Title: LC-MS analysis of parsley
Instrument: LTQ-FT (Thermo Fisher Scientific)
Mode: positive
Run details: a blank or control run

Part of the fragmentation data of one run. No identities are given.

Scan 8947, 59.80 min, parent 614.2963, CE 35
strong (>30%): 462.9781 499.9813 567.9036 595.7775 596.4603 597.3159
medium (5-30%): 269.1552 272.1234 277.0183 281.1058 286.8883 314.9462 335.3622 384.3554 401.3105 451.2859 470.1260 479.1282 509.2556 522.0989 535.3008 547.6368 548.4467 573.6554 576.3076 586.6191 590.4324 605.4256

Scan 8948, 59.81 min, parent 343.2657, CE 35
strong (>30%): 325.3481
weak (<5%): 307.3527

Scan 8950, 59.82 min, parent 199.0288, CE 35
strong (>30%): 83.0381 97.0554 158.0538
medium (5-30%): 69.0723 72.0384 79.0318 81.0497 85.0022 86.0268 93.0097 95.0648 96.0845 98.0088 100.0437 107.1364 111.0747 114.1080 121.0671 125.0711 128.1591 135.1258 163.1987 171.0986 181.1412
weak (<5%): 66.9842 70.9788 139.1654 180.2302

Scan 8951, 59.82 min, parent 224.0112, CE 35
strong (>30%): 182.8178 207.1100
medium (5-30%): 152.1914 153.0972 205.1747 208.0304 209.0910 209.9932
weak (<5%): 135.1337 136.8384 144.9440 148.8665 164.7947 177.1680 178.2247 179.7990 195.1060 200.8119 206.1639

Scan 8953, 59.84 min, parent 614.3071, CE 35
strong (>30%): 552.1710 595.7534 596.5624 597.2482
medium (5-30%): 178.1340 205.2201 210.0766 287.2528 307.3570 308.7044 311.0536 353.2078 357.9702 394.7013 401.8380 403.2386 438.2694 501.2964 520.5655 547.3102 553.3024 557.9495 568.0743 575.7100 577.4185 578.3986 585.0868 588.0590

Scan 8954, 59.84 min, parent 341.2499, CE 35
strong (>30%): 325.3325
weak (<5%): 307.2819

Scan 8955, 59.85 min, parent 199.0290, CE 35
strong (>30%): 82.9624 97.0946 157.9169
medium (5-30%): 67.0441 69.0948 72.0850 78.9869 81.0658 86.0471 92.9801 95.0736 100.0595 106.9457 110.0531 110.9882 121.0350 125.0249 128.0440 135.0861 139.0695 163.0990 180.1977 181.0741
weak (<5%): 83.9774 98.0859 142.1053 156.1264 171.1833

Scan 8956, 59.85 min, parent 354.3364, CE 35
strong (>30%): 336.2688
medium (5-30%): 312.3708 313.1438 337.2937
weak (<5%): 267.2143 294.7672 327.7119 331.3074 338.2964

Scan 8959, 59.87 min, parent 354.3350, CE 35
strong (>30%): 336.3179
medium (5-30%): 313.1685 337.2782 339.0073
weak (<5%): 182.1770 184.1191 267.0109 270.3049 295.8946 307.9851 310.8127 318.1783 331.1275 333.1282

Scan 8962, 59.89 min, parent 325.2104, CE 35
strong (>30%): 268.1682 269.1686
medium (5-30%): 247.2973 307.1643
weak (<5%): 212.0730 213.1067 267.2027

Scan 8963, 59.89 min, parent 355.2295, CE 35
strong (>30%): 326.3818 337.3584
medium (5-30%): 313.7267 336.2713
weak (<5%): 243.2588 261.1816 267.0598 319.2635 331.3758

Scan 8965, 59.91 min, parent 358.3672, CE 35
strong (>30%): 314.3711 339.7915
medium (5-30%): 102.0107 106.0672 275.1031 312.3758 317.1605 322.2381 323.0363 335.1830
weak (<5%): 134.0329 202.0976 228.0866 230.1489 253.0421 273.8785 291.9363 295.2125 297.7541 300.3222 308.9042 311.2596 313.3474 328.3844 329.8255 331.2030 349.1433

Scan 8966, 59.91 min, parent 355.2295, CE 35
strong (>30%): 326.3857 337.3328
medium (5-30%): 313.8611
weak (<5%): 267.1310 319.3289 331.3670

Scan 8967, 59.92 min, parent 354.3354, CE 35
strong (>30%): 336.2655
medium (5-30%): 267.0321 308.2299 310.2100 313.2283 337.2596
weak (<5%): 157.1586 199.2366 238.2200 295.0418 309.1277 311.2624 312.0378 331.0316

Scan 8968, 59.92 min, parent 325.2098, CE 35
strong (>30%): 268.2482 269.1555
medium (5-30%): 307.2188
weak (<5%): 212.2688 213.1460 247.2006 267.2676

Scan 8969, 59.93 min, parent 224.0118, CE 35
strong (>30%): 182.8781 207.0826 208.1062
medium (5-30%): 152.0912 153.1201 200.9541 205.1335 206.0932
weak (<5%): 147.0520 165.0602 178.9984 187.2026 196.0817 208.9305

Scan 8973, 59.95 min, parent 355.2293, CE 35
strong (>30%): 326.3999 337.2568
medium (5-30%): 313.9009 327.3408 336.3298
weak (<5%): 267.0881 313.1790 319.2537 331.6605

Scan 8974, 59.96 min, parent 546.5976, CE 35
strong (>30%): 297.3369 529.2672
medium (5-30%): 224.0872 310.8666 327.3820 389.3073 394.2711 396.6829 445.6779 501.1705 505.3420 508.8132 524.1254 526.3063 528.2396 531.0252
weak (<5%): 246.1847 308.2190 352.4340 377.6755 387.2108 392.9471 396.0569 452.3046 467.1172 504.3141 510.3199 513.2456

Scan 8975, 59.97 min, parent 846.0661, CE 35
strong (>30%): 514.3017 584.3937 709.9822 757.1229 762.9289 764.0560 766.0774 783.2569 786.9279 797.5699 817.0422 827.8764
medium (5-30%): 324.2565 329.9911 663.5604 711.2932 718.2901 801.8181 804.8503 817.8300 828.5141

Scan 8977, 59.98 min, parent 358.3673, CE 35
strong (>30%): 312.3515 314.3659 317.1412 339.7527
medium (5-30%): 105.9995 275.0203 292.0683 313.2794 315.1551 322.2010 323.1118 334.9938
weak (<5%): 101.8670 118.8909 164.8143 188.2161 202.1849 260.2617 264.2256 274.2970 294.2559 295.3390 302.1623 317.9471 343.2054 349.1959

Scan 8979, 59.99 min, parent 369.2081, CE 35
strong (>30%): 351.1003
medium (5-30%): 115.9829 333.3026
weak (<5%): 238.8885 275.0530 281.2079 282.1861 283.0064 309.3518 323.2107 324.3814 332.6534 345.8219

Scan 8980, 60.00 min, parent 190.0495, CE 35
strong (>30%): 149.0069 171.8969
medium (5-30%): 144.1431 169.0836
weak (<5%): 130.1544 133.0618 145.1200 147.0527 166.9100

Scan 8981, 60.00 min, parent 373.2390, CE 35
strong (>30%): 355.3441
medium (5-30%): 236.8336 279.3500 327.2493 329.1969 331.7542 337.3526 345.4204 356.3832
weak (<5%): 119.0903 145.1353 161.1984 188.8704 198.2547 227.2169 232.7389 245.1839 249.0215 275.1629 277.2643 284.8952 299.1457 300.2494 313.0080 336.3444 350.0861 357.2002 364.1113

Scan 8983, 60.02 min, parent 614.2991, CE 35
strong (>30%): 596.0424 597.2643
medium (5-30%): 264.7372 309.2310 331.0330 341.6706 375.0526 389.2906 417.3650 430.8062 446.0964 488.9827 507.7629 519.4370 554.5591 557.5907 560.1105 561.6688 567.6682 568.6575 571.6148 572.7596 578.7982 586.8694
weak (<5%): 243.1679 283.7413 288.0782 582.8860

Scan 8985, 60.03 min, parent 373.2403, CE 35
strong (>30%): 355.3796
medium (5-30%): 267.2606 311.3875 331.9617 337.3790 356.2501 357.1221 359.2670
weak (<5%): 109.0968 129.1078 164.9244 184.9857 189.1797 199.1083 225.0157 236.9076 255.1318 261.0941 268.3369 273.1237 279.1671 289.8529 291.0414 303.8331 330.1284 335.6729 353.1584 364.0290

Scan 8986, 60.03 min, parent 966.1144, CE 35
strong (>30%): 560.6107 771.2521 919.2432 922.3984 948.8502 964.2236
medium (5-30%): 573.7718 711.7119 857.5220 937.6089 947.6794 950.7589

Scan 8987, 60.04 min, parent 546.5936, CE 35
strong (>30%): 505.4174 524.8755 528.2885 529.2755 538.0997
medium (5-30%): 235.7623 282.0695 295.3289 324.2849 359.2833 364.1434 371.9078 380.4173 388.4077 434.7739 459.7186 475.3062 485.7211 495.6735 499.6762 500.4622 501.9466 503.3927 522.5526 531.0162 532.0478 537.3085
weak (<5%): 444.9976

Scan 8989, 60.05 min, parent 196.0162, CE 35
strong (>30%): 138.0557 154.9257
medium (5-30%): 139.0453 177.0966 178.0967 184.1768
weak (<5%): 80.9529 110.0124 124.0546 133.0511 135.0187 137.1016 152.1973 153.1099 168.0572 172.9087 178.9766

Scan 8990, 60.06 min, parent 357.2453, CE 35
strong (>30%): 339.3345
medium (5-30%): 315.9601 321.3407 328.3785
weak (<5%): 263.2661 268.7647 296.3583 297.3698

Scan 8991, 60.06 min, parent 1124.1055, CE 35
strong (>30%): 759.9370 797.6653 891.3682 991.2583
medium (5-30%): 879.2445 1039.7058 1067.5696 1105.4048

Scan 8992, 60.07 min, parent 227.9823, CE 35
strong (>30%): 186.9243
medium (5-30%): 199.9951 210.1083
weak (<5%): 109.0412 131.9732 204.8617 209.1006

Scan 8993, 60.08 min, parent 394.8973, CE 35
strong (>30%): 377.3693
medium (5-30%): 172.9632 335.1949 359.0950
weak (<5%): 167.0510 201.0572 223.2782 224.1758 243.2777 271.0782 283.2747 285.2635 294.9885 306.3308 311.1294 317.2739 333.9008 337.2482 347.9948 349.3689 363.1762 367.2786

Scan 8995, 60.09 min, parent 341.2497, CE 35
strong (>30%): 323.2664
weak (<5%): 120.9296 135.0371 147.0608 149.0402 247.2571 305.3137 313.3448

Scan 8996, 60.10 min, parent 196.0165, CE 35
strong (>30%): 138.0157 154.8616
medium (5-30%): 135.1252 139.0241 152.1417 167.0967 177.1614 178.0643 184.0495
weak (<5%): 89.0359 124.1013 133.0352 133.9318 151.0621 153.1157 160.2068 172.9739 176.2173 181.0357 186.9835

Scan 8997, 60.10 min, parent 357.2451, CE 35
strong (>30%): 339.3033
medium (5-30%): 321.3498 328.3401 340.4045
weak (<5%): 245.2831 263.3074 316.1447

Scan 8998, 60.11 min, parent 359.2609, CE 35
strong (>30%): 341.3898
medium (5-30%): 106.0319 323.2412
weak (<5%): 102.0817 251.2892 313.2671 315.3616 318.0233 322.3905 342.2203

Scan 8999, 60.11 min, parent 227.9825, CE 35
strong (>30%): 186.9444
medium (5-30%): 207.2500 210.2059
weak (<5%): 154.0664 182.1249 185.8965 200.0800 205.0038 209.1188 211.1173

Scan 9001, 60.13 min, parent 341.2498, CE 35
strong (>30%): 323.2597
weak (<5%): 121.1542 135.1291 146.9785 160.9906 247.2834 305.2462

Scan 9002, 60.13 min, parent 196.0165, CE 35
strong (>30%): 138.0181 154.9431
medium (5-30%): 139.0831 151.1813 151.9467 177.1599 178.1607 184.1776
weak (<5%): 89.0031 109.9601 121.0364 122.0259 124.0028 133.0291 134.9963 149.0688 160.1515 165.1961 181.0812

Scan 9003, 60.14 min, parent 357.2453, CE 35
strong (>30%): 339.3589
medium (5-30%): 316.0371 321.2689 328.3719
weak (<5%): 245.3001 269.1500 296.3358

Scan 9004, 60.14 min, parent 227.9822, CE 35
strong (>30%): 186.8990
medium (5-30%): 207.1442 210.1644
weak (<5%): 95.0092 117.9857 166.0224 168.0918 181.1914 183.9894 185.1542 196.9071 211.0764

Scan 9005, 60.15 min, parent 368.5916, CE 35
strong (>30%): 327.2627 350.2846 351.3752
medium (5-30%): 116.0595 310.3099 322.3012 332.3595 333.2656
weak (<5%): 124.1000 136.9527 157.0805 181.1306 202.2315 207.2586 219.1118 224.1010 242.7762 281.1223 308.3038 312.1779 323.2834 344.7004 346.2715 352.6689 356.2582

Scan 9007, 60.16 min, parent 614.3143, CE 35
strong (>30%): 265.2436 595.6348 596.4186 597.3035
medium (5-30%): 177.0861 251.0910 281.0497 314.3322 326.3389 355.2069 366.6960 406.2014 433.4430 440.1785 442.7930 457.3743 491.9599 509.5665 514.2221 532.0037 543.7864 553.5998 559.3949 567.0261 568.3581 571.5675 578.8753 599.2233

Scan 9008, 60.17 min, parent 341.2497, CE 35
strong (>30%): 323.2787
weak (<5%): 109.0675 121.1061 135.0692 146.9831 305.1894

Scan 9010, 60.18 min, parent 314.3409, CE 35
strong (>30%): 286.2939 296.3263
medium (5-30%): 273.0161
weak (<5%): 268.2747 297.0991

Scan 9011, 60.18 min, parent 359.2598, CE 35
strong (>30%): 340.4130 341.3774
weak (<5%): 312.3659 314.3629 323.3925

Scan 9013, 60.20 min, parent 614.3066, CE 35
strong (>30%): 243.2324 417.9916 568.0891 595.6122 596.3316 597.4259
medium (5-30%): 223.2728 283.2277 345.3365 403.9342 411.0656 415.2249 451.9207 508.3626 509.3564 515.7494 530.8565 533.1281 552.4604 553.3714 569.1916 570.1416 572.8235 578.2805 586.4575 591.6293 598.4559 603.9822

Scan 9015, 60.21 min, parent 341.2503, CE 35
strong (>30%): 314.3781 325.3283
medium (5-30%): 307.3130

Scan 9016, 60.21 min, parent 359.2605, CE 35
strong (>30%): 341.3360
medium (5-30%): 106.0169 296.3315 323.3099
weak (<5%): 102.0516 165.0219 298.3377 312.3376 313.1871 315.8603 318.2521 322.4004

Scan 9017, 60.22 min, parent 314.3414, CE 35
strong (>30%): 296.3329
weak (<5%): 273.0454 297.3231

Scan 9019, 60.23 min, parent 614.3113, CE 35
strong (>30%): 567.8152 592.0198 595.4525 596.4048 597.4490
medium (5-30%): 189.0856 272.1523 287.1248 287.9643 355.3794 361.0529 374.9547 443.4715 463.3214 484.6863 507.5696 509.4424 516.2078 521.3975 532.7468 539.3405 545.0558 551.0645 568.8721 570.9174 573.0291 578.4588 600.6412
